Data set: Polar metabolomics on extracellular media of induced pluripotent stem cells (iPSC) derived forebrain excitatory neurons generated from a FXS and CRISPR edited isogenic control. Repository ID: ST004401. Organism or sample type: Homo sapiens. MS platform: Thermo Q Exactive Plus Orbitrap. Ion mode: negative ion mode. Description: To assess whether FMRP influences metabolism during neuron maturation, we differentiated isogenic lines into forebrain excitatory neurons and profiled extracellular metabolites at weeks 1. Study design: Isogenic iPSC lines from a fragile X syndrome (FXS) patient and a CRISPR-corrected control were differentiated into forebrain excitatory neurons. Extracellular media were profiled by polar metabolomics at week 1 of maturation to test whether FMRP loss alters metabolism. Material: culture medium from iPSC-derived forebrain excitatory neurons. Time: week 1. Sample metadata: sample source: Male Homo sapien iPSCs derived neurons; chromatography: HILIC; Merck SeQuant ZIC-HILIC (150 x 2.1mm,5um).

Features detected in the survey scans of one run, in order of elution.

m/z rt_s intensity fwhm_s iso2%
132.983 741 5.0e4 80 -
122.071 741 3.0e4 9 -
188.082 741 2.9e4 6 -
181.051 742 4.7e4 22 -
227.105 742 4.4e4 17 -
220.101 742 4.4e4 11 -
186.067 742 4.2e4 46 -
163.050 742 3.4e4 17 -
163.039 742 2.9e4 12 -
134.046 747 2.0e5 6 -
88.969 747 6.0e4 13 -
172.938 747 3.6e4 7 -
199.133 747 3.4e4 16 -
135.944 747 3.0e4 13 -
136.039 748 3.1e4 9 -
134.894 748 3.1e4 12 -
206.046 748 3.0e4 12 -
200.173 751 3.7e4 12 -
294.179 753 4.5e4 25 -
168.041 753 3.6e4 38 -
110.071 753 3.6e4 29 -
94.003 754 1.8e5 6 -
117.020 754 1.7e5 12 -
185.083 754 1.5e5 70 -
155.035 754 1.2e5 22 -
154.946 754 1.1e5 71 -
243.100 754 1.0e5 16 -
135.019 754 9.7e4 36 -
118.004 754 9.5e4 6 -
182.046 754 9.5e4 14 -
148.062 754 8.3e4 36 -
104.024 754 7.8e4 7 -
212.057 754 7.5e4 16 -
219.088 754 7.4e4 33 -
244.084 754 6.8e4 16 -
242.105 754 6.7e4 40 -
144.019 754 6.5e4 20 -
227.105 754 6.2e4 4 -
174.041 754 6.2e4 17 -
172.070 754 5.6e4 6 -
141.020 754 5.6e4 4 -
126.030 754 5.5e4 19 -
192.077 754 5.5e4 26 -
141.066 754 5.1e4 48 -
257.116 754 5.1e4 16 -
251.105 754 5.1e4 20 -
115.014 754 5.0e4 4 -
215.057 754 4.9e4 25 -
231.089 754 4.6e4 4 -
231.100 754 4.6e4 4 -
187.073 754 4.5e4 10 -
126.019 754 4.4e4 12 -
155.045 754 4.3e4 22 -
115.050 754 4.2e4 17 -
264.101 754 4.1e4 22 -
131.043 754 4.0e4 12 -
224.057 754 4.0e4 4 -
95.060 754 4.0e4 23 -
240.100 754 3.8e4 10 -
141.030 754 3.8e4 10 -
178.073 754 3.8e4 9 -
123.066 754 3.7e4 10 -
121.059 754 3.7e4 6 -
127.014 754 3.6e4 9 -
281.116 754 3.6e4 17 -
253.121 754 3.6e4 4 -
164.057 754 3.4e4 6 -
188.046 754 3.3e4 10 -
170.072 754 3.3e4 10 -
227.093 754 3.3e4 16 -
248.079 754 3.3e4 6 -
144.066 754 3.3e4 7 -
226.085 754 3.2e4 6 -
221.068 754 3.1e4 6 -
312.122 754 3.0e4 4 -
273.111 754 3.0e4 6 -
245.116 754 3.0e4 4 -
72.008 754 3.0e4 7 -
228.052 754 2.9e4 4 -
170.996 757 1.3e5 77 -
165.091 757 6.4e4 83 -
125.899 757 4.1e4 29 -
371.176 757 3.3e4 15 -
205.086 757 3.2e4 10 -
263.125 758 7.8e4 18 -
395.251 758 3.6e4 12 -
265.057 758 3.2e4 17 -
128.071 758 3.2e4 6 -
241.121 758 3.2e4 4 -
167.107 758 2.9e4 17 -
134.046 760 2.2e5 13 -
228.089 760 1.6e5 20 -
203.088 760 1.4e5 27 -
243.081 760 9.2e4 24 -
221.154 760 6.6e4 68 -
319.064 760 6.5e4 13 5
291.055 760 4.9e4 18 -
165.018 760 4.9e4 27 -
215.068 760 4.6e4 17 -
200.173 760 3.6e4 6 -
285.038 760 3.5e4 25 -
387.154 760 3.2e4 16 -
235.074 760 3.0e4 19 -
190.073 761 2.0e5 52 -
185.090 761 1.4e5 22 -
146.965 761 1.3e5 42 -
134.071 761 1.2e5 81 -
151.117 761 7.4e4 20 -
94.040 761 6.1e4 32 -
158.054 761 6.1e4 25 -
189.041 761 5.8e4 26 -
331.184 761 5.4e4 16 -
119.043 761 5.2e4 58 -
201.089 761 5.1e4 19 -
197.083 761 4.7e4 25 -
197.057 761 4.4e4 22 -
108.032 761 4.4e4 41 -
238.128 761 4.4e4 55 -
146.094 761 4.3e4 14 -
158.126 761 4.0e4 46 -
174.030 761 3.8e4 12 -
104.034 761 3.7e4 16 -
208.062 761 3.2e4 7 -
209.009 761 3.0e4 9 -
259.059 762 4.9e4 26 -
235.121 763 1.7e5 103 -
178.061 763 1.5e5 29 -
230.076 763 1.4e5 21 -
226.073 763 1.2e5 10 -
135.067 763 1.1e5 27 -
158.071 763 1.1e5 36 -
241.084 763 1.1e5 14 -
219.066 763 9.8e4 23 -
229.084 763 9.7e4 10 -
230.104 763 9.3e4 13 -
115.029 763 8.4e4 23 -
255.100 763 8.3e4 22 -
223.073 763 7.8e4 3 -
239.105 763 7.7e4 20 -
132.039 763 7.5e4 62 -
146.046 763 7.3e4 16 -
220.084 763 6.6e4 8 -
119.035 763 6.3e4 16 -
269.116 763 6.3e4 7 -
227.068 763 5.9e4 7 -
258.100 763 5.7e4 3 -
164.065 763 5.6e4 38 -
187.098 763 5.6e4 20 -
217.084 763 5.5e4 12 -
181.051 763 5.4e4 26 -
189.089 763 5.3e4 7 -
122.054 763 5.3e4 33 -
160.070 763 5.1e4 36 -
141.020 763 5.0e4 7 -
222.078 763 5.0e4 16 -
187.073 763 4.8e4 20 -
242.068 763 4.8e4 7 -
186.041 763 4.7e4 13 -
206.068 763 4.6e4 6 -
238.085 763 4.5e4 6 -
129.045 763 4.4e4 9 -
195.067 763 4.4e4 14 -
294.111 763 4.2e4 4 -
249.089 763 4.2e4 13 -
221.068 763 4.1e4 7 -
136.014 763 4.1e4 10 -
149.082 763 4.0e4 16 -
164.057 763 4.0e4 7 -
254.105 763 3.9e4 19 -
134.054 763 3.9e4 7 -
214.109 763 3.9e4 7 -
211.097 763 3.5e4 62 -
238.109 763 3.5e4 39 -
285.111 763 3.4e4 13 -
176.065 763 3.3e4 17 -
228.052 763 3.2e4 4 -
137.071 763 3.2e4 7 -
265.085 763 3.1e4 13 -
204.077 763 3.1e4 7 -
256.121 763 3.0e4 4 -
123.901 764 1.2e5 110 -
115.920 764 4.7e4 19 -
283.074 764 4.1e4 25 -
72.008 764 3.3e4 9 -
235.134 764 3.0e4 27 -
134.046 766 2.2e5 10 -
100.932 766 5.0e4 17 -
107.933 766 4.8e4 38 -
156.894 766 4.0e4 35 -
349.046 766 4.0e4 11 -
153.066 766 2.9e4 12 -
160.892 767 4.6e4 27 -
117.019 768 1.5e5 7 -
93.045 768 5.4e4 41 -
163.050 768 4.3e4 6 -
159.893 768 4.2e4 40 -
135.038 768 3.8e4 7 -
163.039 768 3.4e4 10 -
226.109 768 3.3e4 22 -
245.079 768 3.3e4 35 -
96.044 768 3.0e4 22 -
94.037 770 3.5e4 83 -
194.056 770 3.3e4 9 -
74.992 771 1.9e5 10 -
135.970 771 3.0e4 9 -
182.056 773 3.9e4 12 -
115.014 773 3.7e4 7 -
139.061 773 3.6e4 6 -
135.944 773 3.0e4 10 -
196.935 776 4.5e4 23 -
220.101 776 4.1e4 25 -
132.983 776 3.5e4 16 -
172.976 776 3.4e4 7 -
165.018 777 3.5e4 17 -
222.915 777 4.4e4 25 -
140.965 779 5.0e4 29 -
227.108 779 3.5e4 6 -
74.992 780 1.8e5 14 -
246.930 780 4.3e4 16 -
180.041 780 3.5e4 14 -
92.032 780 3.4e4 23 -
117.020 782 1.0e5 12 -
72.008 782 3.3e4 23 -
215.057 782 3.3e4 12 -
151.039 782 3.0e4 30 -
189.041 783 4.1e4 29 -
200.173 783 3.3e4 27 -
91.039 784 5.4e4 32 -
341.192 784 3.7e4 22 -
163.039 784 3.7e4 12 -
121.059 784 2.9e4 10 -
239.040 786 3.9e4 22 -
139.006 786 3.2e4 48 -
193.035 787 9.4e4 27 -
144.066 787 3.7e4 19 -
156.066 787 3.3e4 13 -
135.970 787 3.0e4 10 -
153.066 789 4.2e4 13 -
122.071 789 3.9e4 16 -
335.027 789 3.7e4 29 -
173.957 789 3.5e4 55 -
119.035 789 3.2e4 6 -
263.125 789 9.1e4 20 -
105.935 790 1.0e5 96 -
384.193 790 5.2e4 13 -
126.030 790 4.2e4 30 -
213.186 790 3.3e4 25 -
293.063 790 3.0e4 22 -
126.055 792 1.7e5 85 -
235.079 792 1.3e5 27 -
229.062 792 8.8e4 28 -
174.101 792 6.4e4 20 -
155.065 792 4.5e4 25 -
115.050 792 4.2e4 32 -
164.065 792 3.7e4 13 -
391.168 792 3.5e4 17 13
341.109 792 2.9e4 25 -
117.019 793 1.6e5 6 -
258.082 793 1.4e5 16 -
179.124 793 1.3e5 25 -
84.019 793 7.4e4 10 -
391.180 793 6.4e4 16 -
197.057 793 5.0e4 12 -
269.055 793 4.5e4 30 -
234.100 793 4.3e4 4 -
136.098 793 3.8e4 7 -
217.084 793 3.3e4 6 -
385.163 793 3.1e4 16 -
250.085 793 3.1e4 7 -
406.903 793 3.0e4 33 -
226.085 793 3.0e4 4 -
156.066 793 2.9e4 6 -
178.059 795 1.4e5 23 -
156.077 795 1.2e5 23 -
253.077 795 8.5e4 32 -
125.899 795 3.8e4 14 -
370.202 795 3.4e4 14 -
407.145 795 3.2e4 17 -
144.066 795 3.1e4 13 -
213.084 796 9.0e4 26 -
144.019 797 6.2e4 12 -
119.043 797 4.1e4 12 -
155.045 797 3.2e4 10 -
301.051 799 5.7e4 30 -
206.068 799 3.0e4 7 -
180.041 799 3.0e4 9 -
281.151 800 3.7e4 155 -
241.092 800 2.9e4 23 -
199.133 802 2.9e4 29 -
74.992 803 1.9e5 25 -
153.066 803 3.1e4 6 -
128.071 806 3.4e4 19 -
123.030 806 3.2e4 6 -
199.133 808 3.1e4 10 -
165.018 808 3.1e4 20 -
117.020 810 1.5e5 19 -
222.078 810 4.3e4 12 -
93.045 810 3.6e4 25 -
206.068 810 3.5e4 6 -
266.116 810 3.5e4 17 -
106.048 810 3.4e4 9 -
110.071 810 3.4e4 33 -
71.012 812 3.4e4 20 -
103.039 812 2.9e4 23 -
114.935 815 4.0e4 91 -
75.993 815 3.5e4 32 -
176.065 815 3.4e4 25 -
96.959 815 3.0e4 25 -
74.992 816 2.1e5 7 -
126.030 816 4.6e4 15 -
122.071 816 3.9e4 12 -
187.098 816 3.8e4 33 -
123.067 816 3.6e4 7 -
187.081 816 3.2e4 23 -
168.077 816 3.1e4 7 -
84.027 816 3.0e4 12 -
72.992 816 3.0e4 7 -
76.003 818 6.3e4 26 -
84.019 818 4.9e4 26 -
97.003 818 4.9e4 9 -
115.014 818 4.7e4 12 -
174.041 818 4.4e4 20 -
95.060 818 3.8e4 28 -
121.059 818 3.8e4 36 -
141.030 818 3.7e4 32 -
217.084 818 3.7e4 25 -
220.101 818 3.6e4 17 -
168.041 818 3.6e4 19 -
182.056 818 3.5e4 12 -
139.061 818 3.5e4 17 -
125.899 818 3.3e4 9 -
117.055 818 3.3e4 30 -
132.031 818 3.1e4 6 -
181.072 818 3.0e4 6 -
106.036 819 3.6e4 9 -
122.054 819 3.4e4 20 -
152.082 819 3.1e4 9 -
199.133 821 3.1e4 10 -
200.173 822 3.7e4 45 -
72.008 822 3.3e4 6 -
74.992 824 2.3e5 22 -
117.019 824 1.2e5 6 -
146.046 824 6.4e4 15 -
188.082 824 4.9e4 7 -
181.051 824 4.8e4 20 -
178.073 824 4.8e4 19 -
227.105 824 4.6e4 4 -
186.067 824 4.4e4 19 -
188.046 824 4.2e4 12 -
112.936 824 4.1e4 12 -
170.072 824 3.8e4 12 -
171.030 824 3.4e4 9 -
235.074 824 3.3e4 6 -
195.067 824 3.3e4 9 -
189.089 824 3.2e4 16 -
245.079 824 3.2e4 4 -
236.094 824 3.0e4 4 -
194.057 824 2.9e4 9 -
144.066 825 3.1e4 6 -
136.891 829 3.6e4 7 -
118.008 829 3.4e4 58 -
117.019 831 1.3e5 4 -
132.983 831 5.2e4 166 -
131.043 831 3.9e4 26 -
92.032 831 3.8e4 17 -
71.013 831 3.4e4 13 -
136.949 831 3.1e4 6 -
75.993 831 3.1e4 17 -
107.060 831 3.0e4 7 -
145.040 831 2.9e4 16 -
151.075 835 4.4e4 65 -
213.186 835 3.9e4 42 -
164.939 835 3.5e4 39 -
185.118 835 3.3e4 17 -
237.089 837 1.0e5 20 -
220.084 837 5.4e4 4 -
176.065 837 4.4e4 10 -
187.098 837 3.8e4 12 -
190.081 837 3.6e4 12 -
151.039 837 3.3e4 6 -
118.932 837 3.1e4 12 -
144.066 838 3.2e4 7 -
135.944 839 3.3e4 16 -
72.992 841 3.6e4 10 -
108.038 844 1.3e5 65 -
119.060 844 1.3e5 55 -
211.073 844 1.1e5 35 -
240.089 844 7.4e4 30 -
126.030 844 5.7e4 44 -
246.100 844 5.6e4 20 -
141.066 844 5.0e4 46 -
282.111 844 4.9e4 16 -
239.068 844 4.8e4 20 -
227.068 844 4.8e4 23 -
168.041 844 4.5e4 38 -
131.060 844 4.2e4 28 -
240.100 844 4.2e4 11 -
195.067 844 4.2e4 15 -
194.057 844 3.9e4 28 -
139.061 844 3.7e4 6 -
